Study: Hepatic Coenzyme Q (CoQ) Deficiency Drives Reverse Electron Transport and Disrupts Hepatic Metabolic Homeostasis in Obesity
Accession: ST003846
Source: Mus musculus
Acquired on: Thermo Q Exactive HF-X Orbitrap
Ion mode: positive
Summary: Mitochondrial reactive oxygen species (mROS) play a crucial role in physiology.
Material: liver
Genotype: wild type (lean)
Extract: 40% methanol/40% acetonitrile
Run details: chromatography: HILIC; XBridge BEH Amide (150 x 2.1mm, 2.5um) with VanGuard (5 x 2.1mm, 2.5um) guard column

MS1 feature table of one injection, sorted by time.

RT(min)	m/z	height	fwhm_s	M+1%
17.73	199.170	2.8e4	117	-
17.73	239.128	2.2e4	147	-
17.73	233.175	1.8e4	146	-
17.73	111.117	1.7e4	44	-
17.73	293.209	1.7e4	65	-
17.76	259.061	3.3e4	170	-
17.76	221.090	2.0e4	171	-
17.76	303.087	1.8e4	247	-
17.79	393.298	1.5e5	13	24
17.79	301.141	1.4e5	161	-
17.79	136.074	8.7e4	147	-
17.79	388.343	2.6e4	14	-
17.79	255.157	2.0e4	35	-
17.79	259.191	1.8e4	11	-
17.79	193.144	1.7e4	150	-
17.81	413.267	1.8e5	11	27
17.81	151.123	1.7e5	297	11
17.81	316.188	2.6e4	87	-
17.81	126.092	1.6e4	166	-
17.83	338.342	3.8e4	10	-
17.85	261.077	4.0e4	176	-
17.85	441.298	3.5e4	12	-
17.85	302.145	2.7e4	131	-
17.88	419.316	3.4e4	12	30
17.88	261.110	2.4e4	71	-
17.92	358.368	1.6e5	15	23
17.92	142.123	4.7e4	274	-
17.92	165.103	2.0e4	356	-
17.92	211.181	1.6e4	182	-
17.98	156.139	3.0e4	136	-
17.98	157.084	2.7e4	88	-
18.02	147.931	3.3e4	116	-
18.02	233.202	3.0e4	24	-
18.02	315.087	2.1e4	191	-
18.05	120.081	1.4e5	83	-
18.05	149.931	3.1e4	93	-
18.05	278.903	2.7e4	114	-
18.07	219.186	2.1e4	34	-
18.13	165.139	6.6e4	165	-
18.15	251.056	1.8e4	91	-
18.20	177.139	1.4e5	70	-
18.20	191.154	7.7e4	74	-
18.20	205.170	4.5e4	46	-
18.20	163.123	2.3e4	104	-
18.23	256.300	1.5e5	23	20
18.28	138.111	2.5e4	182	-
18.33	242.973	3.7e4	81	-
18.35	134.097	2.5e4	168	-
18.38	619.527	2.6e4	23	37
18.43	264.955	1.7e4	76	-
18.43	382.877	1.6e4	72	-
18.53	647.559	4.1e4	30	-
18.58	178.142	2.1e4	92	-
18.63	194.079	3.0e4	140	-
18.63	648.562	1.8e4	28	-
18.63	150.128	1.7e4	153	-
18.78	322.910	2.2e4	96	-
18.83	304.899	2.0e4	108	-
18.85	177.139	1.2e5	141	-
18.92	162.993	5.0e4	102	-
18.94	175.123	5.3e4	149	-
18.94	195.073	1.8e4	40	-
19.01	328.988	2.3e4	66	-
19.08	214.895	3.0e4	69	-
19.11	240.056	8.9e4	109	-
19.11	192.888	6.0e4	63	-
19.11	241.156	1.7e4	144	-
19.13	324.846	1.6e5	59	-
19.13	210.899	1.4e5	78	-
19.13	174.082	1.1e5	136	12
19.13	236.917	6.2e4	60	-
19.13	295.098	2.5e4	65	-
19.13	363.874	2.3e4	56	-
19.13	164.991	2.2e4	100	-
19.13	157.170	1.8e4	61	-
19.13	122.970	1.7e4	40	-
19.15	356.818	1.7e4	47	-
19.18	265.887	4.2e4	40	-
19.18	144.951	1.8e4	33	-
19.20	181.033	1.3e5	38	5
19.20	212.897	1.2e5	74	-
19.20	227.035	7.8e4	63	11
19.20	705.583	5.7e4	105	-
19.20	187.012	5.7e4	106	-
19.20	133.960	5.6e4	48	-
19.20	345.002	4.7e4	71	-
19.20	242.054	4.5e4	105	-
19.20	189.010	2.9e4	89	-
19.20	171.993	2.3e4	48	-
19.20	145.014	2.3e4	28	-
19.20	104.959	2.3e4	47	-
19.23	322.848	1.2e5	56	-
19.23	256.070	1.1e5	111	12
19.23	234.918	1.0e5	96	-
19.23	326.844	6.8e4	62	-
19.23	194.886	5.1e4	57	-
19.23	267.885	4.5e4	35	-
19.23	129.053	4.0e4	162	-
19.23	365.872	2.9e4	59	-
19.23	145.014	2.1e4	11	-
19.25	278.938	6.5e4	62	11
19.25	343.004	5.5e4	74	-
19.25	700.628	5.4e4	135	-
19.25	220.895	3.0e4	48	-
19.25	758.570	2.7e4	80	-
19.25	222.893	2.3e4	47	-
19.25	330.986	2.1e4	65	-
19.27	265.116	5.2e4	181	-
19.27	240.181	3.4e4	100	-
19.30	204.058	2.8e4	6	-
19.30	180.175	1.9e4	77	-
19.32	277.943	2.2e4	45	-
19.34	154.947	3.2e4	103	-
19.34	413.778	1.7e4	53	-
19.42	148.095	1.8e4	154	-
19.42	111.922	1.7e4	91	-
19.49	706.586	2.7e4	97	-
19.51	147.931	3.8e4	25	-
19.58	168.946	4.3e4	207	-
19.61	152.949	6.4e4	109	-
19.64	133.076	1.6e4	72	-
20.15	741.654	3.4e4	158	-
20.17	701.631	2.6e4	116	-
20.17	192.138	2.5e4	33	-
20.17	241.032	1.8e4	97	-
20.20	238.964	1.9e4	91	-
20.30	196.181	6.3e4	27	12
20.33	139.123	5.6e4	48	12
20.35	264.943	2.0e4	108	-
20.38	157.134	2.0e4	61	-
20.41	136.950	2.3e4	114	-
20.43	198.971	4.2e4	143	-
20.51	101.108	2.3e4	45	-
20.90	158.154	5.9e4	311	-
20.93	116.107	2.7e4	76	-
20.98	143.118	1.7e4	36	-
21.41	102.128	2.0e5	19	6
21.49	170.129	6.3e4	21	-
21.63	209.150	1.6e4	165	-
21.65	117.114	1.7e4	36	-
21.68	157.029	5.8e4	23	-
21.70	358.899	2.5e4	16	-
21.70	341.872	2.5e4	34	-
21.70	175.039	2.2e4	21	-
21.70	307.940	2.2e4	13	-
21.70	356.901	2.1e4	16	-
21.70	394.875	1.6e4	13	-
21.73	341.228	1.3e5	17	14
21.73	271.964	7.8e4	16	-
21.73	138.993	5.3e4	31	-
21.73	198.055	4.0e4	20	-
21.73	122.980	3.2e4	23	-
21.73	276.934	2.1e4	15	-
21.73	239.032	2.0e4	14	-
21.73	278.932	2.0e4	11	-
21.75	120.982	6.3e4	23	-
21.75	305.943	5.6e4	17	-
21.75	303.945	5.2e4	14	-
21.75	180.033	3.7e4	18	-
21.75	385.255	3.3e4	19	-
21.75	205.034	3.1e4	23	-
21.75	209.915	1.9e4	18	-
